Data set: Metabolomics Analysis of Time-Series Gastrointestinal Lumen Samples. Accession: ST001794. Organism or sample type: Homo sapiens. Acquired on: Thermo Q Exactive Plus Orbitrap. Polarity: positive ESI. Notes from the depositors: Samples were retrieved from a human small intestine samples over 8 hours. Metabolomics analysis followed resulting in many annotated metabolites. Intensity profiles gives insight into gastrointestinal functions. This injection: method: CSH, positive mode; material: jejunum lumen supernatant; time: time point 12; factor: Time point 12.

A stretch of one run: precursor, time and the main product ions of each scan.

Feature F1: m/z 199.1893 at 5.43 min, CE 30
```
199.189 100
74.097 1
```

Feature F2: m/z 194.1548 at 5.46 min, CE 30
```
194.155 100
135.044 4
98.060 1
```

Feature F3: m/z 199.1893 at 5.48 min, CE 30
```
199.189 100
74.097 1
```

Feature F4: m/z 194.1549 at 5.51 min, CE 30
```
194.155 100
135.045 4
98.060 1
```

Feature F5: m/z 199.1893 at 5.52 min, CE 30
```
199.190 100
100.076 1
83.085 1
74.097 1
```

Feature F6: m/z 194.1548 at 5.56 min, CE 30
```
194.155 100
135.045 4
98.060 1
```

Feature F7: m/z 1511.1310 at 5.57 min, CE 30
```
760.588 27
184.074 100
125.000 3
86.097 7
```

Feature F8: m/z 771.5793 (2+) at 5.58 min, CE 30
```
783.573 6
782.570 23
761.595 4
760.588 15
723.496 8
600.508 2
599.503 9
582.547 5
577.522 5
185.077 3
184.074 100
146.982 17
125.000 4
86.097 14
```

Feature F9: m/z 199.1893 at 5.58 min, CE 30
```
199.189 100
83.086 1
74.097 1
```

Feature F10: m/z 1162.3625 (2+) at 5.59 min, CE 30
```
1544.152 2
1543.150 13
1542.150 12
784.576 3
783.573 35
782.570 100
774.608 2
724.500 11
723.496 37
600.507 12
599.503 43
578.524 6
577.521 20
467.260 3
304.186 3
198.090 3
164.993 2
146.982 85
109.102 3
95.086 5
86.948 3
86.097 31
83.086 2
81.070 4
71.086 2
71.073 4
```

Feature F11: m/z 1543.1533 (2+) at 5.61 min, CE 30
```
1543.153 52
784.579 5
783.574 68
782.571 99
775.607 3
774.605 5
725.507 2
724.500 23
723.497 40
601.510 2
600.506 31
599.503 52
578.525 11
577.522 21
467.256 4
265.254 2
198.090 9
184.074 2
171.454 2
147.985 3
146.982 100
109.101 2
95.086 5
87.100 3
87.060 2
86.948 3
86.097 40
83.086 3
81.070 3
71.073 5
```

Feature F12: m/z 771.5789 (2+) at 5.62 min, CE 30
```
783.572 5
782.571 24
761.595 3
760.588 15
723.496 9
599.503 10
577.523 5
185.078 2
184.074 100
146.982 20
125.000 4
86.097 13
```

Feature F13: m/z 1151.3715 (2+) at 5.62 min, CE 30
```
1542.143 3
1521.159 4
1520.160 3
783.574 11
782.570 22
761.591 6
760.587 14
724.498 3
723.496 8
600.505 4
599.503 11
577.521 5
185.077 4
184.074 100
146.982 20
125.000 4
86.097 14
```

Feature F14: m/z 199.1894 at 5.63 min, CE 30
```
199.189 100
74.097 1
```

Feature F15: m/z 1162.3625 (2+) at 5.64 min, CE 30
```
1543.143 6
1542.153 15
783.573 17
782.570 100
724.499 5
723.496 38
600.508 5
599.503 45
578.521 3
577.521 21
467.254 4
198.090 2
146.982 71
109.102 2
95.086 4
86.948 3
86.097 28
83.086 3
81.070 2
71.073 3
```

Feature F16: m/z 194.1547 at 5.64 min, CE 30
```
194.155 100
135.044 3
98.060 1
```

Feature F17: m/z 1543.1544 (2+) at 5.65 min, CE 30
```
1543.154 58
784.577 5
783.573 72
782.571 100
775.607 3
774.609 4
724.500 27
723.497 37
600.507 34
599.503 51
578.524 12
577.521 19
467.254 4
198.090 9
171.454 2
147.986 3
146.982 96
109.102 3
95.086 4
87.060 2
86.948 3
86.097 37
85.101 2
83.086 3
81.070 3
71.073 5
```

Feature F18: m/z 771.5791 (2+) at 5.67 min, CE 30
```
783.575 8
782.571 17
761.588 5
760.589 10
724.504 3
723.495 7
600.506 3
599.503 9
577.521 3
185.078 5
184.074 100
146.982 16
125.001 4
86.097 13
```

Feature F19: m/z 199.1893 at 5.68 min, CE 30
```
199.190 100
100.076 1
83.086 1
74.097 1
```

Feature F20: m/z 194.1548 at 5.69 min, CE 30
```
194.155 100
135.045 3
98.060 1
```

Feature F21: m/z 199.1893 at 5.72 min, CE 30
```
199.189 100
83.086 1
74.097 1
```

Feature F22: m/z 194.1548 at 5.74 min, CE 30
```
194.155 100
135.045 4
98.060 1
```

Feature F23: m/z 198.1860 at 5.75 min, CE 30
```
198.186 100
97.101 1
83.086 1
```

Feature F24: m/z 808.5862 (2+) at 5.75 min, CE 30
```
808.586 100
749.512 42
626.519 1
625.519 47
603.537 15
465.239 3
146.982 67
123.117 2
109.102 3
95.086 5
89.846 1
89.839 3
86.097 24
85.101 1
83.275 1
83.086 1
81.070 4
71.086 2
71.073 2
```

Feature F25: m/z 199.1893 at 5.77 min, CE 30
```
199.189 100
111.117 1
74.097 1
```

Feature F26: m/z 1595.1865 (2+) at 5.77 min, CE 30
```
1595.184 64
810.594 4
809.589 80
808.586 100
801.627 4
800.625 5
750.515 27
749.511 39
626.522 40
625.519 65
604.541 12
603.537 19
465.241 3
198.090 9
177.236 2
146.982 100
109.101 3
95.086 5
89.951 3
89.839 3
86.097 42
81.070 5
71.073 6
```

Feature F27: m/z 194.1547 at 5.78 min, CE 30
```
194.155 100
135.045 3
98.060 1
```

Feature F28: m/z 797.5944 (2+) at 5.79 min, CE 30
```
809.586 4
808.584 23
797.589 3
786.606 14
749.513 12
625.519 12
603.535 5
196.997 3
184.074 100
146.982 24
125.001 3
86.097 17
```

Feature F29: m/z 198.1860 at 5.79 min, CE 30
```
198.186 100
97.101 1
83.086 1
```

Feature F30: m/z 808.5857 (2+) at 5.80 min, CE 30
```
808.586 100
750.520 1
749.512 39
625.519 38
603.536 11
465.238 2
202.136 1
164.994 1
146.982 47
123.117 1
109.102 2
97.101 1
95.086 2
89.846 1
89.839 3
86.097 17
85.101 1
83.275 1
81.070 2
71.086 1
71.073 2
```

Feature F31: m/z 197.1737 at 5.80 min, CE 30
```
197.174 100
197.130 1
```

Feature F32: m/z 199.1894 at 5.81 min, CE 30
```
199.189 100
196.912 1
74.097 1
```

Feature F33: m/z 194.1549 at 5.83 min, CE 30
```
194.155 100
135.044 4
98.060 1
```

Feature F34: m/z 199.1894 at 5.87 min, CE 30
```
199.189 100
83.086 1
74.097 1
```

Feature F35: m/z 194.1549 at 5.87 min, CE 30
```
194.155 100
135.044 4
98.060 1
```

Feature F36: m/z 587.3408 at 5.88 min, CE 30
```
587.340 100
203.971 1
146.829 1
```

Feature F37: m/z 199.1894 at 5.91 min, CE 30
```
199.189 100
196.905 1
100.076 1
74.097 1
```

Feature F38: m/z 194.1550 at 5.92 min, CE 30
```
194.155 100
135.045 3
98.060 1
```

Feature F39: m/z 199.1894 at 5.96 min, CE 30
```
199.190 100
197.022 1
74.096 1
```

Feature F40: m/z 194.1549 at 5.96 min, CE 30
```
194.155 100
135.045 3
98.060 1
```
